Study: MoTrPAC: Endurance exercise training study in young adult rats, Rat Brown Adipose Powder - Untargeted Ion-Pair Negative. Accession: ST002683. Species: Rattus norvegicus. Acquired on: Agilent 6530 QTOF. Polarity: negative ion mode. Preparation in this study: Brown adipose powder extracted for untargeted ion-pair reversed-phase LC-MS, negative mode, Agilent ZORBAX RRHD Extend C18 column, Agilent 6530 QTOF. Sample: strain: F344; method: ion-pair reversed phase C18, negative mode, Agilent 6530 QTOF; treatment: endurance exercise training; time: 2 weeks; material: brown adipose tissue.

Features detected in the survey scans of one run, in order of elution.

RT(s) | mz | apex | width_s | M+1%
470 | 200.956 | 3.8e3 | 8 | -
470 | 250.994 | 3.1e3 | 8 | -
470 | 237.951 | 2.9e3 | 13 | -
470 | 222.953 | 2.6e3 | 16 | -
471 | 96.970 | 1.2e4 | 12 | -
471 | 253.969 | 6.7e3 | 7 | -
471 | 168.991 | 6.4e3 | 7 | -
471 | 279.916 | 2.7e3 | 14 | -
472 | 338.989 | 2.7e3 | 5 | -
472 | 360.976 | 2.7e3 | 8 | -
473 | 103.040 | 3.5e3 | 6 | -
474 | 515.008 | 1.3e4 | 5 | 17
474 | 583.059 | 7.3e3 | 8 | 20
474 | 511.038 | 6.7e3 | 5 | 14
474 | 789.004 | 3.2e3 | 7 | -
474 | 599.986 | 2.9e3 | 7 | -
474 | 509.017 | 2.9e3 | 8 | -
474 | 482.997 | 2.6e3 | 4 | -
474 | 706.993 | 2.5e3 | 7 | -
475 | 427.014 | 1.3e4 | 7 | 17
475 | 423.970 | 1.1e4 | 6 | -
475 | 449.058 | 1.1e4 | 5 | 19
475 | 839.040 | 1.0e4 | 5 | 39
475 | 78.960 | 7.8e3 | 10 | -
475 | 438.970 | 6.7e3 | 7 | 27
475 | 441.945 | 5.4e3 | 6 | -
475 | 691.029 | 5.1e3 | 6 | 33
475 | 481.017 | 5.1e3 | 7 | 22
475 | 861.026 | 4.9e3 | 6 | -
475 | 1163.082 | 4.8e3 | 6 | 38
475 | 442.986 | 4.2e3 | 7 | -
475 | 1031.029 | 4.2e3 | 6 | 46
475 | 1185.058 | 3.8e3 | 6 | 44
475 | 769.990 | 3.6e3 | 6 | 29
475 | 768.970 | 2.9e3 | 6 | -
475 | 527.961 | 2.7e3 | 9 | -
475 | 661.084 | 2.4e3 | 5 | -
476 | 754.024 | 1.3e4 | 6 | 24
476 | 429.988 | 1.1e4 | 7 | 14
476 | 486.967 | 9.6e3 | 6 | -
476 | 748.007 | 8.3e3 | 6 | 21
476 | 503.000 | 7.2e3 | 7 | 21
476 | 1009.049 | 7.1e3 | 6 | 49
476 | 280.023 | 6.2e3 | 7 | -
476 | 302.003 | 5.4e3 | 6 | -
476 | 767.022 | 4.8e3 | 5 | 17
476 | 505.975 | 4.6e3 | 8 | 21
476 | 685.015 | 4.5e3 | 7 | 28
476 | 1100.042 | 4.3e3 | 6 | 43
476 | 483.991 | 3.8e3 | 6 | 27
476 | 211.001 | 3.6e3 | 6 | -
476 | 1094.024 | 3.5e3 | 6 | -
476 | 524.982 | 3.1e3 | 7 | -
476 | 520.973 | 2.8e3 | 7 | -
476 | 745.031 | 2.6e3 | 6 | -
476 | 523.948 | 2.5e3 | 7 | -
476 | 1116.009 | 2.5e3 | 6 | 49
476 | 842.054 | 2.4e3 | 5 | -
477 | 983.995 | 4.3e3 | 12 | -
477 | 789.074 | 3.9e3 | 5 | 34
477 | 832.986 | 3.0e3 | 6 | -
478 | 492.984 | 1.1e4 | 7 | 16
478 | 508.950 | 2.9e3 | 7 | -
478 | 577.962 | 2.6e3 | 6 | -
481 | 1019.051 | 6.2e3 | 4 | -
481 | 1034.061 | 6.2e3 | 5 | 42
481 | 1056.042 | 3.9e3 | 5 | 53
481 | 673.036 | 3.5e3 | 5 | -
481 | 376.093 | 3.4e3 | 6 | -
481 | 516.959 | 3.1e3 | 6 | -
481 | 96.963 | 3.0e3 | 6 | -
481 | 510.942 | 3.0e3 | 6 | -
481 | 210.987 | 2.7e3 | 5 | -
482 | 368.996 | 1.3e4 | 6 | 14
482 | 517.000 | 5.2e3 | 5 | -
482 | 1087.023 | 4.4e3 | 6 | -
482 | 801.990 | 4.3e3 | 6 | 38
482 | 795.974 | 4.0e3 | 6 | -
482 | 698.076 | 2.7e3 | 6 | -
482 | 434.040 | 2.6e3 | 6 | -
483 | 1102.031 | 1.0e4 | 6 | 50
483 | 446.934 | 9.8e3 | 6 | -
483 | 444.981 | 9.6e3 | 6 | 28
483 | 1066.065 | 8.5e3 | 4 | 26
483 | 697.083 | 7.8e3 | 6 | -
483 | 447.951 | 5.4e3 | 6 | -
483 | 459.989 | 5.2e3 | 6 | -
483 | 306.055 | 4.8e3 | 6 | -
483 | 78.954 | 4.5e3 | 6 | -
483 | 370.042 | 4.4e3 | 6 | -
483 | 1065.579 | 4.0e3 | 5 | 56
483 | 1058.576 | 3.9e3 | 4 | -
483 | 462.960 | 3.9e3 | 6 | -
483 | 718.060 | 3.8e3 | 5 | -
483 | 1069.064 | 3.5e3 | 5 | 107
483 | 1076.566 | 3.4e3 | 5 | -
483 | 1073.583 | 3.0e3 | 4 | -
483 | 532.011 | 2.9e3 | 5 | -
483 | 895.047 | 2.6e3 | 5 | 88
483 | 1084.066 | 2.5e3 | 4 | -
